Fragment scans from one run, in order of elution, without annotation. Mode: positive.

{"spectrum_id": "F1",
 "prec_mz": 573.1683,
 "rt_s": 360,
 "msms": [[573.174, 100], [503.351, 9], [233.079, 6], [386.769, 5], [571.402, 5], [296.214, 5], [253.146, 5], [365.130, 4], [310.195, 4], [225.085, 4], [285.025, 4], [295.074, 4], [494.286, 4], [193.085, 4], [570.386, 4], [247.133, 4], [253.174, 4], [195.107, 4], [235.096, 4], [280.137, 4], [452.221, 4], [517.401, 4]]}

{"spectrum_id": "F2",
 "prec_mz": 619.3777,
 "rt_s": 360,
 "msms": [[619.382, 100], [171.076, 11], [331.974, 11], [89.055, 11], [299.124, 10], [107.088, 9], [125.096, 9], [342.193, 9], [605.414, 9], [478.811, 9], [356.158, 8], [303.216, 8], [149.131, 8], [163.119, 8], [204.053, 8], [247.913, 8], [438.679, 8], [466.339, 8], [499.275, 8], [249.148, 7], [310.135, 7], [407.262, 7]]}

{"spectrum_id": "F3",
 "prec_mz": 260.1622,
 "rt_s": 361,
 "msms": [[260.165, 100], [174.092, 52], [203.109, 41], [161.992, 19], [231.087, 16], [231.140, 15], [114.000, 13], [173.072, 12], [213.083, 12], [145.068, 11], [173.046, 11], [191.056, 11], [249.103, 11], [247.954, 10], [121.084, 10], [183.098, 10], [139.075, 9], [151.027, 9], [191.087, 9], [253.904, 8], [209.071, 7], [223.088, 6]]}

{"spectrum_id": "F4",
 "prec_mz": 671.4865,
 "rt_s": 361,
 "msms": [[131.106, 100], [189.147, 72], [207.161, 17], [603.416, 16], [132.108, 16], [247.192, 15], [101.097, 12], [233.174, 11], [452.218, 11], [327.267, 11], [291.220, 11], [133.114, 11], [211.091, 11], [175.132, 10], [472.791, 10], [231.196, 10], [163.853, 9], [487.337, 9], [509.325, 9], [159.140, 9], [371.082, 9], [465.304, 9]]}

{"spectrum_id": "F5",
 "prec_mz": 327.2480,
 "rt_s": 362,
 "msms": [[327.252, 100], [310.309, 29], [305.141, 14], [280.301, 13], [209.160, 12], [292.302, 12], [91.055, 11], [298.240, 10], [319.175, 10], [223.136, 10], [193.124, 9], [135.107, 9], [96.090, 8], [149.060, 8], [187.029, 8], [266.148, 8], [311.298, 8], [268.851, 8], [275.048, 8], [290.288, 8], [293.287, 8], [271.207, 8]]}

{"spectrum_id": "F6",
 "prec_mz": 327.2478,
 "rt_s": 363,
 "msms": [[327.249, 100], [310.310, 18], [111.085, 12], [187.197, 12], [83.049, 11], [209.068, 11], [312.310, 11], [160.119, 10], [229.077, 10], [177.130, 9], [316.215, 9], [292.286, 9], [95.083, 8], [240.093, 8], [270.139, 8], [280.194, 8], [209.117, 7], [125.096, 7], [163.109, 7], [214.114, 7], [263.891, 7], [271.220, 7]]}

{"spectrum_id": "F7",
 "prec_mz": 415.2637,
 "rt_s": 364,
 "msms": [[415.269, 100], [413.343, 59], [87.052, 21], [117.087, 19], [369.260, 19], [354.267, 17], [175.129, 14], [269.246, 13], [412.338, 13], [292.197, 13], [237.232, 13], [353.263, 13], [157.097, 12], [413.127, 12], [173.092, 12], [343.251, 12], [238.223, 12], [255.155, 11], [370.260, 11], [264.036, 11], [187.115, 10], [233.171, 10]]}

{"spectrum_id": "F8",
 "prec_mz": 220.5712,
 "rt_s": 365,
 "msms": [[105.032, 100], [215.024, 81], [197.011, 42], [161.094, 32], [218.071, 30], [161.070, 23], [178.999, 22], [160.990, 22], [124.120, 19], [163.071, 19], [201.182, 18], [209.063, 18], [106.037, 17], [105.056, 16], [193.979, 14], [132.971, 13], [178.972, 13], [107.036, 12], [216.023, 12], [105.973, 11], [211.013, 11], [215.986, 11]]}

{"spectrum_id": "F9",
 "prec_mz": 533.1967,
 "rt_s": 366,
 "msms": [[362.128, 100], [163.075, 89], [363.129, 48], [503.137, 37], [399.115, 33], [115.109, 23], [266.134, 22], [531.313, 22], [117.091, 19], [105.030, 18], [99.090, 17], [175.104, 16], [504.146, 16], [411.736, 16], [440.144, 16], [227.137, 15], [295.101, 15], [362.068, 15], [412.051, 15], [531.260, 15], [179.003, 15], [255.053, 15]]}

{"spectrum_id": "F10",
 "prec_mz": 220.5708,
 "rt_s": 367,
 "msms": [[105.033, 100], [215.024, 77], [216.024, 30], [209.061, 26], [163.077, 23], [106.038, 22], [197.012, 21], [218.074, 17], [179.000, 16], [191.031, 14], [169.022, 14], [189.038, 12], [106.052, 12], [217.031, 11], [160.992, 11], [197.110, 11], [165.993, 10], [201.185, 10], [204.099, 10], [165.027, 10], [196.989, 9], [164.082, 8]]}

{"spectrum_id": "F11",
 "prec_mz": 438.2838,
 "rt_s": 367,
 "msms": [[438.285, 100], [435.786, 20], [163.071, 15], [287.995, 11], [178.141, 10], [361.178, 9], [405.244, 9], [291.218, 9], [231.070, 8], [436.779, 8], [99.046, 8], [435.823, 8], [117.094, 7], [223.127, 7], [255.206, 7], [279.228, 7], [258.244, 7], [420.192, 7], [428.705, 7], [310.837, 7], [351.293, 7], [419.266, 7]]}

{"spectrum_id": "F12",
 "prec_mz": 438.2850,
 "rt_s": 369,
 "msms": [[438.288, 100], [117.092, 18], [370.215, 17], [213.150, 16], [258.125, 15], [400.168, 15], [258.103, 14], [340.213, 14], [105.071, 13], [163.124, 13], [343.291, 13], [243.179, 12], [147.114, 11], [341.173, 11], [185.116, 11], [302.135, 11], [391.278, 11], [436.259, 11], [369.150, 10], [435.789, 10], [227.055, 10], [279.231, 10]]}

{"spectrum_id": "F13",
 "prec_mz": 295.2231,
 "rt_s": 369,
 "msms": [[277.214, 100], [295.223, 61], [276.840, 32], [136.124, 30], [179.136, 27], [278.200, 27], [99.081, 27], [105.016, 27], [151.109, 26], [181.125, 26], [246.098, 26], [277.145, 26], [90.944, 25], [161.136, 23], [225.133, 23], [191.144, 22], [217.038, 22], [259.166, 21], [215.106, 20], [111.120, 19], [125.093, 19], [221.158, 19]]}

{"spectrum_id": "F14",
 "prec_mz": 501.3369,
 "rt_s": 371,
 "msms": [[501.340, 100], [499.373, 12], [481.744, 10], [231.131, 10], [396.210, 9], [498.863, 9], [492.746, 8], [213.113, 8], [227.058, 8], [245.136, 8], [372.214, 8], [489.529, 8], [283.159, 8], [483.314, 8], [209.045, 7], [453.225, 7], [149.136, 7], [207.028, 7], [257.071, 7], [329.186, 7], [187.143, 6], [221.224, 6]]}

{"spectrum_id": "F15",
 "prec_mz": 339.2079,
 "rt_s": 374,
 "msms": [[339.210, 100], [307.143, 21], [203.113, 20], [249.099, 20], [289.131, 17], [174.091, 12], [173.050, 10], [337.105, 10], [232.131, 9], [181.082, 8], [183.093, 8], [231.091, 8], [192.066, 8], [233.142, 7], [111.080, 7], [120.055, 7], [115.006, 6], [205.107, 6], [337.190, 6], [178.982, 6], [243.039, 6], [321.088, 6]]}

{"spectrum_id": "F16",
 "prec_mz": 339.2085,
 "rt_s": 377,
 "msms": [[339.213, 100], [307.141, 12], [249.097, 12], [203.113, 12], [290.133, 9], [231.088, 8], [173.048, 7], [261.100, 7], [154.074, 6], [174.088, 6], [271.139, 6], [250.126, 5], [253.092, 5], [223.124, 5], [173.031, 5], [174.989, 5], [165.127, 5], [317.140, 5], [318.194, 5], [163.071, 5], [230.081, 5], [248.070, 4]]}

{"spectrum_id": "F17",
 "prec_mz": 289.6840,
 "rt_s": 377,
 "msms": [[289.686, 100], [203.111, 53], [174.091, 34], [249.099, 33], [114.066, 25], [232.132, 22], [173.048, 21], [209.073, 21], [260.174, 19], [227.140, 14], [107.085, 14], [154.074, 13], [127.077, 12], [171.042, 12], [268.123, 12], [112.988, 12], [173.027, 12], [231.094, 12], [198.014, 11], [191.054, 11], [208.096, 11], [203.082, 10]]}

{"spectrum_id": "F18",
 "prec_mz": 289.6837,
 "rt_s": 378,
 "msms": [[289.687, 100], [203.111, 48], [174.089, 37], [113.060, 21], [231.089, 17], [229.082, 17], [249.101, 15], [232.133, 14], [267.105, 14], [191.055, 14], [260.171, 14], [109.066, 13], [175.094, 13], [202.103, 13], [213.083, 13], [265.099, 13], [153.030, 12], [153.059, 12], [204.113, 12], [234.135, 12], [202.055, 11], [232.094, 11]]}

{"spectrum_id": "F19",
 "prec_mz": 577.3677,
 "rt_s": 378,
 "msms": [[577.370, 100], [575.375, 23], [261.109, 13], [217.173, 9], [362.288, 8], [414.816, 8], [318.059, 8], [333.165, 7], [301.140, 7], [367.152, 7], [393.163, 7], [504.441, 7], [109.091, 7], [215.164, 7], [291.177, 7], [205.118, 6], [508.272, 6], [189.107, 6], [425.182, 6], [475.939, 6], [177.161, 6], [223.016, 6]]}

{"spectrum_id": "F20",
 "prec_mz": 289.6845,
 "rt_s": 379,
 "msms": [[203.110, 100], [289.688, 94], [174.090, 38], [287.116, 29], [249.104, 27], [260.166, 20], [271.129, 19], [275.156, 18], [145.063, 17], [117.089, 17], [189.041, 17], [231.093, 17], [114.060, 15], [231.146, 15], [248.085, 15], [154.069, 14], [204.113, 14], [233.072, 14], [215.219, 14], [133.017, 13], [192.023, 13], [218.890, 13]]}

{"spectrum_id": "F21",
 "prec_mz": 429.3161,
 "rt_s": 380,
 "msms": [[429.319, 100], [427.361, 27], [149.026, 10], [427.304, 10], [265.157, 9], [418.246, 9], [273.043, 8], [85.028, 7], [308.265, 7], [319.164, 7], [390.821, 7], [349.127, 7], [199.142, 6], [277.096, 6], [268.194, 6], [395.330, 6], [99.042, 6], [139.108, 6], [254.942, 6], [269.105, 6], [117.091, 6], [427.131, 6]]}

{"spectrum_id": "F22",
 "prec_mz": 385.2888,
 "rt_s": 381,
 "msms": [[385.292, 100], [383.279, 9], [173.100, 5], [343.203, 4], [355.232, 4], [211.143, 4], [232.131, 4], [264.040, 4], [283.860, 4], [306.122, 4], [259.086, 4], [221.117, 3], [237.220, 3], [121.101, 3], [237.082, 3], [282.094, 3], [175.118, 3], [251.213, 3], [331.173, 3], [351.218, 3], [245.074, 3], [366.050, 3]]}

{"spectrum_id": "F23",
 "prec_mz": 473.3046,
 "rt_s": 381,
 "msms": [[473.308, 100], [427.305, 15], [385.251, 10], [133.086, 7], [428.303, 5], [207.140, 5], [369.259, 5], [471.327, 5], [297.264, 5], [191.141, 4], [279.245, 4], [246.129, 4], [346.301, 4], [149.140, 4], [471.453, 4], [260.132, 4], [284.121, 4], [313.193, 4], [388.294, 4], [395.164, 4], [428.375, 4], [471.344, 4]]}

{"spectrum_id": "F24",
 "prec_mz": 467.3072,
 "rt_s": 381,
 "msms": [[467.308, 100], [173.155, 16], [115.111, 12], [81.034, 10], [464.298, 9], [231.196, 8], [313.134, 7], [117.093, 6], [176.971, 6], [213.957, 6], [227.201, 6], [235.126, 6], [377.226, 5], [451.353, 5], [464.766, 5], [203.109, 5], [227.062, 5], [97.104, 5], [136.104, 5], [247.089, 5], [429.832, 5], [369.109, 5]]}

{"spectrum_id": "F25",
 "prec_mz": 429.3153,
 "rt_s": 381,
 "msms": [[429.319, 100], [427.360, 15], [221.111, 13], [427.278, 13], [233.063, 11], [253.155, 11], [393.326, 11], [107.087, 10], [110.103, 10], [409.359, 10], [89.059, 9], [410.270, 9], [271.170, 9], [407.158, 9], [412.314, 9], [190.149, 9], [427.315, 8], [86.031, 8], [285.247, 8], [335.167, 8], [381.138, 8], [416.380, 8]]}

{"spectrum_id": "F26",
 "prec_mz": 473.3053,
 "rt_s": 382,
 "msms": [[473.307, 100], [427.306, 13], [369.272, 6], [370.263, 5], [385.305, 4], [442.709, 4], [397.821, 4], [161.133, 4], [359.001, 4], [146.116, 4], [184.125, 4], [89.059, 4], [233.112, 4], [320.004, 3], [150.137, 3], [222.006, 3], [103.076, 3], [117.089, 3], [133.086, 3], [127.036, 3], [171.125, 3], [249.056, 3]]}

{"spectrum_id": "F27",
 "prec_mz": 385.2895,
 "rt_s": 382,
 "msms": [[385.293, 100], [383.277, 15], [90.062, 8], [121.099, 7], [289.094, 6], [366.267, 6], [239.063, 5], [249.049, 5], [300.176, 5], [287.079, 5], [213.109, 5], [149.165, 5], [339.255, 5], [133.084, 5], [340.177, 5], [191.147, 4], [312.116, 4], [333.307, 4], [383.182, 4], [106.039, 4], [215.138, 4], [279.205, 4]]}

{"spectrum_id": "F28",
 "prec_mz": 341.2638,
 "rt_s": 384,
 "msms": [[341.266, 100], [339.266, 10], [310.314, 10], [324.290, 8], [228.047, 7], [232.132, 7], [163.043, 7], [325.270, 7], [328.214, 7], [293.093, 7], [339.237, 7], [93.069, 6], [310.693, 6], [330.654, 6], [335.098, 6], [143.082, 6], [312.285, 6], [330.184, 6], [339.213, 6], [319.168, 5], [249.097, 5], [324.222, 5]]}

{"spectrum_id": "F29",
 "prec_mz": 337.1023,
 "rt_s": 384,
 "msms": [[337.103, 100], [319.284, 33], [87.080, 23], [316.895, 22], [252.091, 20], [331.179, 19], [295.221, 18], [157.119, 18], [305.172, 18], [335.218, 18], [243.210, 16], [333.830, 16], [335.187, 16], [109.100, 15], [279.238, 14], [293.202, 14], [207.126, 13], [252.057, 13], [247.133, 12], [306.133, 12], [213.147, 11], [307.144, 11]]}

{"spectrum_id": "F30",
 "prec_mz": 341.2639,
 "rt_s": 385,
 "msms": [[341.266, 100], [163.076, 10], [201.145, 9], [105.030, 8], [175.179, 8], [165.094, 7], [339.707, 7], [217.141, 7], [322.207, 7], [163.106, 7], [249.087, 7], [269.194, 6], [283.283, 6], [293.080, 6], [207.132, 5], [339.150, 5], [323.255, 5], [203.107, 3], [296.280, 3]]}

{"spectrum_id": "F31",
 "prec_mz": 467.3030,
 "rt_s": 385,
 "msms": [[467.308, 100], [465.308, 19], [452.378, 12], [218.110, 11], [118.087, 11], [99.082, 11], [319.129, 11], [447.293, 11], [465.348, 10], [422.182, 9], [186.119, 9], [117.092, 8], [385.283, 8], [131.104, 8], [139.070, 8], [173.037, 8], [237.186, 8], [164.986, 8], [233.182, 8], [242.280, 8], [267.090, 8], [291.085, 8]]}

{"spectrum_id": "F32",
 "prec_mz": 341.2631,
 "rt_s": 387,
 "msms": [[341.266, 100], [270.148, 13], [305.889, 13], [311.178, 12], [203.115, 11], [248.902, 11], [331.680, 10], [181.050, 10], [279.225, 10], [299.255, 10], [335.218, 10], [163.077, 9], [218.075, 9], [190.173, 9], [289.135, 9], [332.199, 9], [165.091, 8], [307.235, 8], [163.053, 8], [207.097, 8], [239.063, 8], [339.165, 8]]}

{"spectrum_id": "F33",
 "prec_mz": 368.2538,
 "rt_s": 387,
 "msms": [[368.255, 100], [184.093, 20], [247.111, 19], [279.038, 17], [289.189, 17], [333.889, 16], [106.088, 16], [249.062, 15], [249.106, 15], [281.168, 14], [350.118, 14], [351.254, 14], [290.141, 14], [347.173, 14], [350.243, 14], [158.107, 13], [272.159, 13], [304.136, 13], [351.349, 13], [173.129, 13], [272.228, 13], [357.204, 13]]}

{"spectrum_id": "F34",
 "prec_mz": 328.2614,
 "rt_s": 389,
 "msms": [[328.264, 100], [144.041, 9], [111.081, 8], [175.166, 8], [170.152, 8], [143.077, 7], [255.092, 6], [283.152, 6], [326.277, 6], [160.119, 6], [169.079, 6], [185.132, 6], [309.092, 6], [213.043, 6], [274.857, 6], [173.137, 5], [200.149, 5], [177.011, 5], [310.253, 5], [267.143, 5], [159.118, 4], [255.146, 4]]}

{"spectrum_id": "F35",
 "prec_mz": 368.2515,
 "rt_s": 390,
 "msms": [[232.131, 100], [263.088, 61], [249.099, 60], [283.089, 57], [203.114, 54], [273.123, 54], [117.091, 51], [209.071, 51], [252.152, 50], [275.088, 50], [261.152, 46], [295.170, 46], [267.107, 44], [115.077, 43], [232.092, 43], [262.150, 43], [348.176, 43], [349.701, 43], [255.092, 42], [151.027, 40], [169.040, 40], [339.209, 40]]}

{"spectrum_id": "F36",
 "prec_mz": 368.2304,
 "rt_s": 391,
 "msms": [[368.234, 100], [203.113, 24], [232.130, 17], [347.171, 12], [289.131, 10], [339.216, 9], [307.141, 8], [261.155, 8], [249.100, 8], [145.059, 7], [231.089, 7], [235.171, 7], [351.180, 6], [204.119, 6], [233.140, 6], [301.185, 6], [116.074, 6], [234.019, 6], [204.182, 5], [263.084, 5], [329.154, 5], [99.085, 5]]}

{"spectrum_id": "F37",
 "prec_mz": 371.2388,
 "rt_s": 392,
 "msms": [[371.239, 100], [369.230, 65], [347.173, 31], [264.090, 28], [339.700, 27], [310.149, 22], [332.191, 22], [347.076, 22], [180.153, 20], [161.136, 20], [97.102, 18], [115.079, 18], [217.052, 18], [282.181, 18], [283.175, 18], [368.735, 18], [219.126, 18], [309.151, 18], [327.082, 18], [351.177, 18], [172.035, 17], [312.789, 17]]}

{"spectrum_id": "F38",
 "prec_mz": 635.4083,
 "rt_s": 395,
 "msms": [[635.414, 100], [327.197, 9], [261.168, 6], [285.069, 6], [310.034, 6], [318.216, 5], [121.097, 5], [319.713, 5], [538.652, 4], [577.228, 4], [463.446, 4], [514.281, 4], [315.246, 4], [333.162, 4], [503.307, 4], [566.693, 4], [99.046, 4], [190.009, 4], [272.324, 4], [487.338, 4], [604.813, 4], [237.091, 3]]}

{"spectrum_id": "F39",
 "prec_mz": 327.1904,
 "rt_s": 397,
 "msms": [[327.189, 100], [296.883, 97], [181.154, 88], [249.067, 88], [311.256, 88], [213.130, 77], [233.068, 77], [320.190, 77], [190.985, 75], [120.027, 72], [315.885, 72], [188.024, 68], [302.094, 68], [207.011, 65], [261.135, 65], [115.111, 63], [186.193, 63], [195.024, 60], [209.012, 60], [241.134, 60], [249.037, 60], [289.182, 57]]}

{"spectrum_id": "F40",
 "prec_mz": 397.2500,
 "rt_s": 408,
 "msms": [[397.252, 100], [347.177, 27], [232.130, 15], [174.089, 14], [203.113, 14], [289.136, 12], [191.059, 11], [271.118, 9], [99.082, 9], [172.072, 9], [205.104, 9], [230.066, 8], [375.236, 8], [313.197, 8], [349.224, 8], [369.234, 8], [370.740, 8], [116.079, 7], [223.120, 7], [291.173, 7], [108.066, 7], [157.102, 7]]}

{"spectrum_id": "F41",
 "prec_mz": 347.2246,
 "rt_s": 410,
 "msms": [[347.228, 100], [203.111, 18], [232.135, 17], [307.144, 10], [289.133, 10], [329.169, 8], [173.045, 7], [174.091, 6], [249.101, 6], [203.057, 5], [209.070, 5], [250.103, 5], [229.072, 5], [191.060, 4], [263.125, 4], [261.152, 4], [290.137, 4], [305.126, 4], [233.138, 3], [319.196, 3], [171.070, 3], [189.042, 3]]}

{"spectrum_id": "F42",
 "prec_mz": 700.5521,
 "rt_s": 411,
 "msms": [[700.559, 100], [173.155, 20], [115.113, 13], [117.087, 12], [655.498, 9], [371.730, 8], [174.160, 8], [541.113, 8], [289.196, 7], [619.470, 7], [398.191, 7], [80.993, 6], [176.095, 6], [191.166, 6], [232.210, 6], [253.153, 6], [347.225, 6], [237.108, 6], [347.251, 6], [650.054, 6], [698.451, 6], [175.131, 6]]}

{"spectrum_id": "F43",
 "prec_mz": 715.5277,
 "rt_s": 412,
 "msms": [[655.494, 100], [173.154, 88], [231.193, 63], [175.137, 46], [191.163, 41], [115.111, 38], [290.234, 30], [307.244, 30], [233.180, 25], [176.973, 25], [348.228, 25], [408.163, 23], [435.216, 23], [713.437, 22], [305.092, 22], [405.315, 22], [272.800, 21], [658.515, 21], [711.475, 21], [174.174, 20], [273.099, 20], [655.885, 20]]}

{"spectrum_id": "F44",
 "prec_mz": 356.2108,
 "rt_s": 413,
 "msms": [[247.049, 100], [115.113, 94], [337.273, 84], [341.313, 78], [124.124, 74], [211.031, 72], [93.071, 70], [232.122, 70], [207.015, 66], [302.132, 64], [206.044, 60], [249.034, 60], [233.051, 58], [235.123, 58], [349.154, 58], [146.972, 56], [263.230, 54], [272.133, 54], [264.072, 52], [305.114, 52], [192.164, 50], [209.027, 50]]}

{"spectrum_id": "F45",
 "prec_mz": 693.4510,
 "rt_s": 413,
 "msms": [[693.456, 100], [356.716, 5], [347.734, 5], [365.142, 5], [237.124, 4], [608.569, 4], [191.001, 4], [357.208, 4], [283.239, 4], [356.212, 4], [347.221, 3], [439.723, 3], [594.386, 3], [209.111, 3], [301.205, 3], [401.272, 3], [595.047, 3], [690.444, 3], [211.139, 3], [325.999, 3], [451.218, 3], [340.262, 3]]}

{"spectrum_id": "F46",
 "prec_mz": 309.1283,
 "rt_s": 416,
 "msms": [[309.131, 100], [290.141, 4], [301.181, 3], [306.872, 3], [149.128, 3], [188.147, 3], [194.832, 3], [277.218, 3], [285.032, 3], [265.261, 2], [200.860, 2], [253.028, 2], [199.133, 2], [245.065, 2], [280.928, 2], [186.966, 1]]}

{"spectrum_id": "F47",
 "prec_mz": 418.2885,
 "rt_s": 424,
 "msms": [[175.131, 100], [157.122, 87], [117.090, 60], [233.172, 52], [81.032, 31], [176.128, 23], [99.080, 21], [115.074, 21], [216.164, 21], [215.163, 20], [101.100, 19], [291.217, 17], [193.149, 16], [118.091, 13], [399.312, 13], [116.078, 12], [176.149, 12], [310.289, 12], [82.033, 12], [396.221, 12], [229.115, 11], [81.071, 11]]}

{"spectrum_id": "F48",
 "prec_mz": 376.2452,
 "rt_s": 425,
 "msms": [[376.246, 100], [203.109, 19], [347.176, 10], [289.131, 9], [232.129, 7], [271.123, 6], [329.164, 5], [249.096, 5], [347.230, 4], [261.157, 3], [290.140, 3], [307.144, 3], [245.120, 3], [287.110, 3], [318.215, 2], [204.112, 2], [308.143, 2], [173.051, 2], [290.168, 2], [347.732, 2], [189.041, 2], [174.090, 2]]}

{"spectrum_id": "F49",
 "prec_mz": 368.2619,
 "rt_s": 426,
 "msms": [[115.112, 100], [173.153, 96], [175.132, 87], [117.091, 84], [99.080, 52], [233.176, 52], [118.093, 41], [174.152, 36], [231.197, 36], [291.217, 35], [117.124, 27], [368.264, 27], [173.125, 25], [224.141, 24], [233.114, 24], [232.187, 23], [331.202, 23], [115.075, 22], [105.061, 20], [137.109, 20], [309.235, 20], [349.309, 20]]}

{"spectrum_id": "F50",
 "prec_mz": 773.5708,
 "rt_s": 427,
 "msms": [[173.152, 100], [713.539, 69], [231.194, 30], [714.547, 26], [117.089, 24], [115.110, 24], [291.215, 18], [217.178, 13], [250.210, 13], [174.156, 12], [191.161, 12], [249.205, 12], [307.248, 11], [175.133, 11], [347.281, 10], [715.546, 9], [159.139, 9], [101.102, 8], [376.747, 7], [713.469, 7], [115.136, 7], [351.254, 7]]}

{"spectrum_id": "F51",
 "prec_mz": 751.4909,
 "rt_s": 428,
 "msms": [[751.499, 100], [385.231, 6], [307.098, 6], [385.725, 4], [599.339, 4], [540.271, 4], [659.706, 4], [386.233, 4], [598.333, 3], [385.195, 3], [481.227, 3], [209.030, 3], [247.045, 3], [251.040, 3], [232.137, 3], [264.140, 3], [704.460, 3], [705.289, 3], [539.271, 3], [188.983, 3], [655.354, 3], [190.006, 2]]}

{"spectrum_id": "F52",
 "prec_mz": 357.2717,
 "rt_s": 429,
 "msms": [[117.090, 100], [175.133, 80], [233.173, 44], [173.154, 32], [115.114, 26], [118.091, 15], [99.080, 14], [115.074, 13], [251.184, 11], [231.191, 11], [291.217, 10], [309.224, 10], [174.155, 9], [193.152, 9], [328.886, 8], [350.263, 8], [254.949, 8], [98.103, 8], [135.103, 8], [292.216, 7], [355.326, 7], [101.099, 7]]}

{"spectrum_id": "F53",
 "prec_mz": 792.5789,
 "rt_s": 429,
 "msms": [[117.091, 100], [173.153, 97], [115.112, 79], [175.133, 67], [231.195, 52], [233.174, 39], [115.074, 27], [101.096, 24], [291.217, 20], [174.154, 19], [159.136, 18], [118.094, 17], [234.177, 17], [176.138, 14], [465.342, 14], [289.235, 10], [367.264, 10], [407.301, 9], [350.260, 8], [349.259, 8], [523.389, 8], [347.245, 8]]}

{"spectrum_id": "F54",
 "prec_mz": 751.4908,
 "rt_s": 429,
 "msms": [[751.499, 100], [385.241, 8], [540.210, 7], [369.962, 7], [229.080, 7], [629.927, 7], [731.459, 7], [735.078, 7], [388.977, 6], [618.618, 6], [636.723, 6], [665.267, 6], [385.728, 6], [727.726, 5], [385.219, 5], [393.191, 5], [247.048, 5], [283.142, 5], [734.505, 5], [309.126, 5], [438.429, 5], [474.702, 5]]}

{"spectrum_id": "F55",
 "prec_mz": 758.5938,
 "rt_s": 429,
 "msms": [[758.598, 100], [756.536, 16], [249.200, 13], [109.102, 12], [115.110, 12], [127.158, 11], [133.092, 11], [173.154, 11], [181.087, 11], [347.266, 11], [757.024, 10], [95.050, 10], [177.108, 10], [718.440, 10], [174.147, 9], [713.464, 9], [506.232, 9], [460.316, 8], [487.293, 8], [620.402, 8], [676.357, 8], [715.569, 8]]}

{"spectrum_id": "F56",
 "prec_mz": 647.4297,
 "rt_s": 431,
 "msms": [[647.432, 100], [543.384, 21], [601.430, 15], [635.311, 10], [524.335, 9], [348.164, 9], [249.109, 7], [446.252, 7], [550.716, 7], [159.132, 7], [636.858, 7], [544.350, 7], [443.266, 6], [602.430, 6], [181.114, 6], [605.683, 6], [419.224, 6], [547.342, 6], [253.177, 5], [372.682, 5], [603.426, 5], [631.337, 5]]}

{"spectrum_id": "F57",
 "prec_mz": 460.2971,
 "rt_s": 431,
 "msms": [[458.306, 100], [458.357, 34], [457.340, 26], [133.083, 24], [457.815, 21], [351.704, 16], [89.049, 16], [243.213, 15], [144.079, 13], [117.082, 13], [242.257, 13], [209.036, 12], [306.973, 12], [264.107, 11], [291.210, 11], [261.106, 11], [273.257, 11], [449.235, 11], [215.167, 11], [422.394, 11], [365.303, 10], [289.168, 9]]}

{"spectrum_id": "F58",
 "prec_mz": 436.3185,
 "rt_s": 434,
 "msms": [[117.090, 100], [175.132, 70], [157.121, 62], [99.080, 38], [233.173, 31], [115.075, 28], [118.093, 16], [100.083, 16], [291.221, 15], [176.133, 11], [158.125, 10], [135.099, 10], [234.175, 9], [101.096, 8], [309.227, 8], [178.986, 7], [415.436, 7], [421.252, 7], [349.265, 6], [367.280, 6], [79.054, 6], [115.123, 6]]}

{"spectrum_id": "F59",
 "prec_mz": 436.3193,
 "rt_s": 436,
 "msms": [[117.091, 100], [175.132, 72], [99.080, 40], [233.174, 35], [157.122, 32], [115.076, 17], [291.216, 14], [101.096, 12], [100.082, 10], [158.124, 9], [118.092, 9], [349.255, 9], [119.094, 8], [215.166, 7], [176.136, 7], [177.137, 6], [101.078, 6], [194.085, 6], [135.101, 5], [407.303, 5], [145.899, 5], [394.737, 4]]}

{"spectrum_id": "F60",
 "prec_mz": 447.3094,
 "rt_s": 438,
 "msms": [[99.082, 100], [233.174, 100], [175.132, 88], [117.091, 65], [157.122, 54], [115.077, 46], [215.166, 37], [101.096, 35], [251.181, 31], [349.259, 24], [230.108, 21], [235.170, 21], [354.224, 21], [195.162, 20], [206.143, 20], [231.164, 20], [100.082, 19], [209.030, 19], [264.181, 19], [425.744, 19], [101.110, 18], [176.145, 18]]}

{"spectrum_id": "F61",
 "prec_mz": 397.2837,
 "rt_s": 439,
 "msms": [[117.091, 100], [175.133, 63], [173.152, 53], [115.111, 46], [233.174, 42], [81.030, 15], [116.114, 15], [234.176, 12], [291.217, 12], [135.099, 10], [118.095, 8], [176.137, 8], [231.192, 8], [371.237, 8], [101.097, 7], [292.225, 7], [367.270, 7], [174.157, 7], [349.259, 6], [251.182, 6], [99.082, 5], [369.257, 5]]}

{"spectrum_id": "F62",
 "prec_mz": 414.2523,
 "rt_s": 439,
 "msms": [[414.255, 100], [115.112, 54], [209.028, 45], [305.140, 41], [161.014, 39], [347.707, 36], [412.668, 36], [246.075, 32], [177.071, 31], [207.015, 31], [211.026, 31], [299.858, 30], [117.095, 29], [173.155, 28], [191.021, 28], [411.181, 27], [305.089, 26], [227.010, 25], [251.058, 25], [291.149, 25], [329.199, 25], [304.104, 24]]}

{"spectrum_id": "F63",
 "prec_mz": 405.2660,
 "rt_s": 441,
 "msms": [[405.269, 100], [203.114, 39], [347.173, 26], [289.133, 26], [232.135, 21], [307.153, 21], [117.096, 17], [174.090, 15], [139.117, 13], [173.155, 12], [115.111, 11], [271.134, 11], [231.083, 10], [261.165, 10], [376.253, 9], [263.141, 9], [202.107, 8], [189.132, 8], [267.114, 8], [287.110, 8], [319.197, 8], [348.176, 8]]}

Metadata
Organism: Homo sapiens
Mass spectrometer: maXis
Preparation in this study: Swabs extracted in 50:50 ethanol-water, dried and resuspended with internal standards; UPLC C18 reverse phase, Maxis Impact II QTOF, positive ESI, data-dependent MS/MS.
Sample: material: skin swab, armpit; clinical group: healthy; time: Week 4; method: reverse phase C18, positive ESI, Maxis Impact II
Data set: Lululemon clothes study
Accession: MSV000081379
